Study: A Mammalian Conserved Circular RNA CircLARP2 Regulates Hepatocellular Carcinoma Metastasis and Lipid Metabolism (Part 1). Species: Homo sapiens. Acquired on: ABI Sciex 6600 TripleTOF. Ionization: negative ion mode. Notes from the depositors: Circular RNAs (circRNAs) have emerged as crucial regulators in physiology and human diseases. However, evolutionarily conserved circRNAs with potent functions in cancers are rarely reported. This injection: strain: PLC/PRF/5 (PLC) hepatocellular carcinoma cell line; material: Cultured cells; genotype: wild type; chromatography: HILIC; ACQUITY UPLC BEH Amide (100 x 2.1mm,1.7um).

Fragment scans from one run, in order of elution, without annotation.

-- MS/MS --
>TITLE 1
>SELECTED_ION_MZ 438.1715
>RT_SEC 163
# Peak m/z	I %
130.0890	100
229.0457	100
258.1413	100
94.9773	50
131.0894	50
134.0435	50
146.8627	50
171.0483	50
186.0851	50
187.0793	50
338.1388	50
340.1520	50
402.2611	50

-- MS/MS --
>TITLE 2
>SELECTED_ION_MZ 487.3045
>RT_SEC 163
# Peak m/z	I %
451.2030	100
444.1421	50

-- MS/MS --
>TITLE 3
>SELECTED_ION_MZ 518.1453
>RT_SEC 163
# Peak m/z	I %
406.1143	100
111.0255	50
134.0468	50
271.0589	50
41.9971	25
94.9225	25
137.1556	25
266.8029	25
268.7850	25
466.3228	25
487.3023	25
518.1487	25

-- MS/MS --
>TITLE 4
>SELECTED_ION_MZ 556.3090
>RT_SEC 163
# Peak m/z	I %
281.2462	100
303.2260	75
506.3186	75
111.0210	25
224.0692	25
253.2074	25
270.0558	25
271.0566	25
281.2580	25
331.2573	25
475.9790	25
506.2965	25
535.9874	25

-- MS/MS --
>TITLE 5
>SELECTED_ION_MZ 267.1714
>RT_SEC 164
# Peak m/z	I %
92.9275	100
88.0374	75
41.9980	50
74.0232	50
103.0545	50
120.9767	50
134.0533	50
164.0732	50
185.0954	50
61.9875	25
74.0293	25
98.9509	25
124.0155	25
135.0296	25
135.0459	25
147.0416	25
153.1091	25

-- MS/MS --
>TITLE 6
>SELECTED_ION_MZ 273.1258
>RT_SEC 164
# Peak m/z	I %
74.0257	100
109.0445	60
88.0427	40
89.0475	40
195.1461	40
227.1422	40
66.0364	20
91.0503	20
94.9212	20
111.0506	20
126.1275	20
165.0737	20

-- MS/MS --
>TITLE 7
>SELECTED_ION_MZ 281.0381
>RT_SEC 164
# Peak m/z	I %
110.0254	100
41.9989	28
111.0181	19
200.0504	19
122.0222	12
152.0347	12
66.0342	8
74.0220	8
82.0262	8
134.9789	8
140.0289	8
167.1236	8
243.0660	8
245.0702	8
43.0010	4
75.0057	4
97.0397	4
99.0110	4
112.0241	4
116.9249	4
120.9798	4
122.0299	4
124.0374	4
152.0452	4
164.0660	4
167.1109	4
186.9813	4
199.1134	4

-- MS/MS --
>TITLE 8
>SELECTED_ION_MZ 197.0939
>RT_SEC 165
# Peak m/z	I %
61.9897	100
162.8372	50
41.9952	25
59.0138	25

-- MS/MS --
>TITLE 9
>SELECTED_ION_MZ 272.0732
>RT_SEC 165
# Peak m/z	I %
88.0387	100
91.0556	21
43.0213	14
94.9266	14
147.0500	14
164.0678	14
236.0911	14
44.0196	7
103.0530	7
134.0451	7
145.0395	7
194.0816	7

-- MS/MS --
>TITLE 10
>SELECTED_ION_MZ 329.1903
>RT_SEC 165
# Peak m/z	I %
61.9908	100
74.0208	6
134.0451	6
135.0442	6
154.9471	6
310.9898	6
42.9964	3
45.9953	3
57.9736	3
94.9814	3
111.9899	3
143.0260	3
158.0990	3

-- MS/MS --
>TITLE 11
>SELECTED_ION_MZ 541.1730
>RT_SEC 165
# Peak m/z	I %
134.0483	100
541.1720	43
271.0588	39
406.1141	39
405.1123	3
107.0333	2
135.0426	2
235.1443	2
407.1115	2

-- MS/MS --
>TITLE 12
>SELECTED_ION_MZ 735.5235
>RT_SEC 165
# Peak m/z	I %
134.0500	100
406.1113	87
685.5151	85
541.1720	47
271.0518	23
660.4988	11
686.5419	11
107.0333	6
135.0409	6
407.1115	6
542.1629	6
661.4958	6
661.5248	6

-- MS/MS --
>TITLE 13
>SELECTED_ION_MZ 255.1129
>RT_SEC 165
# Peak m/z	I %
88.0387	100
43.0001	50
91.0569	50
147.0500	50
149.0332	50
41.9971	25
164.0696	25
166.8585	25
198.9428	25
201.8330	25
219.8509	25

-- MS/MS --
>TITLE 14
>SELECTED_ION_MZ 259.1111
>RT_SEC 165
# Peak m/z	I %
74.0232	100
181.1347	29
41.9980	18
213.1257	18
112.1104	12
203.8322	12
111.0550	6
113.0302	6
124.1156	6
181.1233	6
199.1689	6

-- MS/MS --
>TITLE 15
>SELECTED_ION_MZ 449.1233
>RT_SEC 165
# Peak m/z	I %
361.1012	100
149.0332	61
255.1091	46
331.0934	46
72.9956	31
135.0409	31
267.0645	31
285.0836	31
406.1085	31
407.3270	31
96.9580	15
134.0435	15
171.0629	15
171.0923	15
186.1060	15
205.0698	15
211.1242	15
225.0588	15
241.0415	15
242.0549	15
251.0698	15
253.2073	15
255.1226	15
295.0603	15
311.0344	15
312.0587	15
318.0945	15
332.1144	15

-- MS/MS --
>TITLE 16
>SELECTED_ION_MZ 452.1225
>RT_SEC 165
# Peak m/z	I %
317.0679	100
452.1226	96
134.0435	55
255.2281	45
317.0504	44
75.0093	33
113.0272	22
141.0166	22
146.8678	22
199.0340	22
199.0439	22
229.0435	22
241.0590	22
334.0942	22
44.9964	11
78.9566	11
89.0197	11
123.0082	11
135.0426	11
144.8636	11
203.0325	11
215.0398	11
226.0823	11
227.1971	11
257.0428	11
292.0822	11
318.0845	11
350.0683	11

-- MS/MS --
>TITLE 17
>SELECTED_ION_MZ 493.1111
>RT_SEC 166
# Peak m/z	I %
317.0654	100
72.9920	67
135.0426	67
255.2281	67
401.0894	67
419.1062	67
449.1129	67
449.1338	67
452.1076	67
75.0081	33
134.0337	33
134.0451	33
181.0477	33
215.0254	33
283.0564	33
295.0507	33
312.0612	33
317.0453	33
358.1009	33
358.1221	33
401.1176	33
420.1194	33
452.1405	33
452.2780	33
475.0320	33
493.1136	33

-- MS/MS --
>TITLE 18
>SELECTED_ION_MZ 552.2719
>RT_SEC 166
# Peak m/z	I %
134.0483	100
327.2287	69
283.2385	62
406.1141	43
541.1720	28
44.9964	21
271.0541	21
242.0417	16
140.0089	10
196.0322	10
552.2736	10
59.0095	5
135.0442	5
191.1777	5
419.1033	5
451.1401	5
478.2869	5
508.2236	5
541.1132	5
542.1858	5

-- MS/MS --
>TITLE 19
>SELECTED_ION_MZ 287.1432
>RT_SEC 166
# Peak m/z	I %
74.0282	100
116.0485	33
116.0576	33
123.0567	33
128.0491	33
140.0474	33
150.0490	33
152.1458	33
158.0622	33

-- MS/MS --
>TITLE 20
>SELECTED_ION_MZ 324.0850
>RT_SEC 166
# Peak m/z	I %
41.9980	100
92.9236	100
111.0197	100
149.0318	100
252.0508	100
252.0642	100

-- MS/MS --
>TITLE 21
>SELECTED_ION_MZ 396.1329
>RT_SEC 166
# Peak m/z	I %
134.0470	100
261.0757	41
157.0305	22
396.1302	5
135.0477	3

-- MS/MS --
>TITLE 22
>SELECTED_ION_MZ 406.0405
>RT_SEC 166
# Peak m/z	I %
134.0502	100
261.0826	62
157.0287	19
135.0412	6
232.9284	6
243.0707	6
271.0939	6
369.9481	6
370.2562	6
396.1162	6

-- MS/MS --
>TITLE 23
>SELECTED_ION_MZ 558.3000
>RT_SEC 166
# Peak m/z	I %
255.2285	100
253.2122	67
255.2420	67
281.2395	67
283.2602	67
506.2845	67
506.3161	67
508.3068	67
508.3353	67
44.9984	33
216.0820	33
261.0803	33
270.0654	33
391.1261	33
500.2668	33
508.2720	33
522.0846	33
558.2941	33

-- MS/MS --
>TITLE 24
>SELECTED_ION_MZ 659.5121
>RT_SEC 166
# Peak m/z	I %
659.5036	100
168.0406	7
253.2189	7
78.9568	3
255.2263	3
281.2536	3
506.3098	3
508.3005	3
657.4304	3

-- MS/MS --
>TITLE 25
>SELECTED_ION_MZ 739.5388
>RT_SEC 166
# Peak m/z	I %
687.5338	100
689.5580	18
688.5400	11
688.5732	5
685.5162	3
737.5238	3
92.9277	2
659.4783	2
659.5000	2
659.5180	2
685.3581	2
685.3912	2
689.4658	2
690.5694	2
739.5363	2

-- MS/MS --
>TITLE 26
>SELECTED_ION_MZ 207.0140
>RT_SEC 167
# Peak m/z	I %
43.0002	100
136.0554	50
119.0328	25
120.9769	25
129.0432	25
144.9907	25
160.9852	25

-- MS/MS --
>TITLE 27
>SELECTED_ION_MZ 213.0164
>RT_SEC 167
# Peak m/z	I %
94.9322	100
92.9304	67
71.0129	33
75.0095	33
87.0030	33
96.9167	33

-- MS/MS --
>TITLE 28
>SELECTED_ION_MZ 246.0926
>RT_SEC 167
# Peak m/z	I %
100.9359	100
41.9980	50
74.0185	50
74.0282	50
97.0371	50
108.0229	50
147.0418	50

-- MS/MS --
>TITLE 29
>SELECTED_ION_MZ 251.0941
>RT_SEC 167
# Peak m/z	I %
129.0352	100
147.0469	52
251.0925	25
42.9992	10
131.0526	10
61.0113	8
233.0829	8
71.0153	6
42.0053	4
59.0139	4
83.0143	4
85.0053	4
85.0287	4
101.0263	4
115.0184	4

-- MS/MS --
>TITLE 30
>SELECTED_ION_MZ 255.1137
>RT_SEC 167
# Peak m/z	I %
147.0486	100
129.0352	60
201.8373	60
251.0925	60
43.0020	40
198.9531	40
198.9610	40
99.0279	20
101.0249	20
109.0813	20
131.0558	20
171.0871	20
184.1353	20
219.8388	20

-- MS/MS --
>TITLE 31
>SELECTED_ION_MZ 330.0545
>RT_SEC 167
# Peak m/z	I %
57.9737	100
134.0453	100
187.0180	80
143.0296	60
255.0198	60
61.9876	40
74.0245	40
111.9871	40
116.0530	40
258.9165	40
41.9990	20
42.9992	20
57.9854	20
92.9250	20
94.9185	20
94.9788	20
100.0092	20
125.0332	20
141.0302	20
147.0452	20
229.0332	20
252.0731	20
257.9091	20
257.9384	20

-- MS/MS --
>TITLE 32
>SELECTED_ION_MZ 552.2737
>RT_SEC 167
# Peak m/z	I %
327.2343	100
283.2437	56
242.0400	32
140.0125	15
177.1630	10
187.0238	10
196.0365	10
283.2224	10
44.9974	5
94.9227	5
117.0694	5
191.1781	5
196.0464	5
255.0130	5
270.8002	5
478.3000	5

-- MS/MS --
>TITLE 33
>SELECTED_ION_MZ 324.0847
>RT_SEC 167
# Peak m/z	I %
92.9317	100
134.0470	100
41.9971	67
74.0270	33
134.0356	33
148.8620	33
210.1621	33
210.1743	33
254.1544	33

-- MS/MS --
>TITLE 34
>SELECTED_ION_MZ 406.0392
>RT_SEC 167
# Peak m/z	I %
255.1141	100
134.0437	67
227.0768	67
271.0940	67
45.0012	33
171.0834	33
256.1138	33
271.0847	33
369.9508	33

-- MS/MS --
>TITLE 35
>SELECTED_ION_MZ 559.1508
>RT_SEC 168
# Peak m/z	I %
391.1401	100
303.2314	65
259.2491	23
507.3221	23
196.0287	11
216.0841	11
242.0334	11
282.2443	11
316.1034	11
479.3116	11
501.2669	11
524.0739	11

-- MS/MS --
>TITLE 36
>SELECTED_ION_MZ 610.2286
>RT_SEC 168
# Peak m/z	I %
327.2319	100
391.1206	100
552.2614	100
610.2367	100
92.9263	50
94.9213	50
242.0378	50
270.7956	50
303.2338	50
385.1881	50
479.3363	50
497.1353	50
507.2905	50
523.2604	50
528.2705	50
559.3173	50

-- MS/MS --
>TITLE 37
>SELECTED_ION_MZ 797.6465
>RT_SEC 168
# Peak m/z	I %
797.6433	100
94.9227	36
92.9304	18
327.2242	18
610.2124	18
761.4775	18
272.7948	9
303.2240	9
327.2344	9
391.1206	9
552.2647	9
673.5061	9
745.5478	9
747.4789	9

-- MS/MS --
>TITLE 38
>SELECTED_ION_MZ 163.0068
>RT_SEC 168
# Peak m/z	I %
163.0079	100
125.9021	67
60.9740	33
76.9705	33
118.9791	33

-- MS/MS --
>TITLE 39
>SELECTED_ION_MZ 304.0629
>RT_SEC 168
# Peak m/z	I %
134.0486	100
59.0183	6
107.0306	6
135.0510	6
255.1141	6
266.0808	6

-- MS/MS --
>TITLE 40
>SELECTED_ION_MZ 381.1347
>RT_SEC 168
# Peak m/z	I %
233.0872	100
259.0771	100
134.0486	80
233.0743	80
381.1312	80
121.0526	40
216.1027	40
235.1404	40
259.0952	40
85.0261	20
100.0021	20
109.0388	20
144.0819	20
146.8664	20
186.0834	20
229.0694	20
251.0903	20
266.2092	20
267.1660	20
285.0676	20
299.1565	20
311.1540	20

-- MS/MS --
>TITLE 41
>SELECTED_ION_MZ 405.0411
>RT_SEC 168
# Peak m/z	I %
134.0518	100
311.1564	100
42.9992	50
74.0246	50
134.0600	50
135.0428	50
139.8695	50
147.0435	50
152.9963	50
163.0366	50
269.0388	50
270.0955	50
271.1009	50
337.2769	50

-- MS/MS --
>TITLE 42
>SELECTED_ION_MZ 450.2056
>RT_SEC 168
# Peak m/z	I %
130.0844	100
253.2234	80
316.0759	80
134.0486	60
198.0484	60
260.0732	60
75.0083	40
141.0652	40
189.0701	40
253.2100	40
349.0917	40
362.1039	40
41.9990	20
78.9580	20
113.0214	20
185.1052	20
186.1064	20
186.1198	20
189.0779	20
196.0385	20
212.0669	20
228.0477	20
229.0482	20
242.0597	20
267.0535	20
268.0648	20
275.1042	20
277.1449	20

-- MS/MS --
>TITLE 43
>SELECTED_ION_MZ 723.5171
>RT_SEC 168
# Peak m/z	I %
673.5389	100
281.2443	80
506.3004	11
674.5166	11
140.0092	8
673.4623	8
92.9277	4
242.0422	4
253.2077	4
282.2325	4
304.2354	4
417.2364	4
419.2623	4
435.2418	4
437.2874	4
506.3320	4
671.3672	4
674.4874	4
674.5421	4

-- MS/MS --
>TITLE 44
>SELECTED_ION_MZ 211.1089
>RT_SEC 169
# Peak m/z	I %
92.9303	100
130.0891	75
92.9371	25
121.0262	25

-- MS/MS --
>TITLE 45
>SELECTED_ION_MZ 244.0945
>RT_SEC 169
# Peak m/z	I %
163.0042	100
207.0103	63
145.0007	31
160.9922	31
76.9716	16
102.9675	16
120.9768	16
129.0335	16

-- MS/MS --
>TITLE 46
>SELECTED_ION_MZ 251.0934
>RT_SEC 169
# Peak m/z	I %
129.0367	100
147.0468	99
251.0923	51
43.0029	20
99.0279	11
131.0525	10
101.0234	7
233.0806	7
61.0080	5
85.0092	5
59.0106	3
71.0128	3
85.0312	3
89.0250	3
115.0154	3
146.0534	3

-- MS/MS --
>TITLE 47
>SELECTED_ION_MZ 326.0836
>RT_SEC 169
# Peak m/z	I %
134.0452	100
129.0335	8
59.0117	6
92.9262	6
147.0536	6
43.0020	2
74.0281	2
94.9267	2
107.0334	2
251.0923	2
266.0989	2
282.0906	2

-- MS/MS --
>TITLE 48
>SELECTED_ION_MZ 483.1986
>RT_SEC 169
# Peak m/z	I %
134.0501	100
255.2306	27
483.2014	27
348.1416	16
163.0096	11
266.0829	11
94.9746	5
109.0240	5
110.9856	5
152.9892	5
171.9795	5
172.9871	5
224.0315	5
227.0279	5
250.0869	5
348.1206	5
396.1215	5

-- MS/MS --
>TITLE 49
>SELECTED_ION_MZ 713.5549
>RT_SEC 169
# Peak m/z	I %
659.4995	100
661.5110	17
659.4706	17
94.9240	8
661.4749	8
663.4531	8
663.5436	8
168.0405	4
253.2165	4
281.2464	4
660.4453	4
660.5175	4
661.5435	4
662.5052	4
711.3268	4

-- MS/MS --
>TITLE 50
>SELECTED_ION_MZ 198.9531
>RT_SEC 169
# Peak m/z	I %
42.9974	100

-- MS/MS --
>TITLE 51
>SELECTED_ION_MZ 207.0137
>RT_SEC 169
# Peak m/z	I %
43.0011	100
59.0128	20
65.9977	20
123.9795	20
135.0427	20
148.8619	20
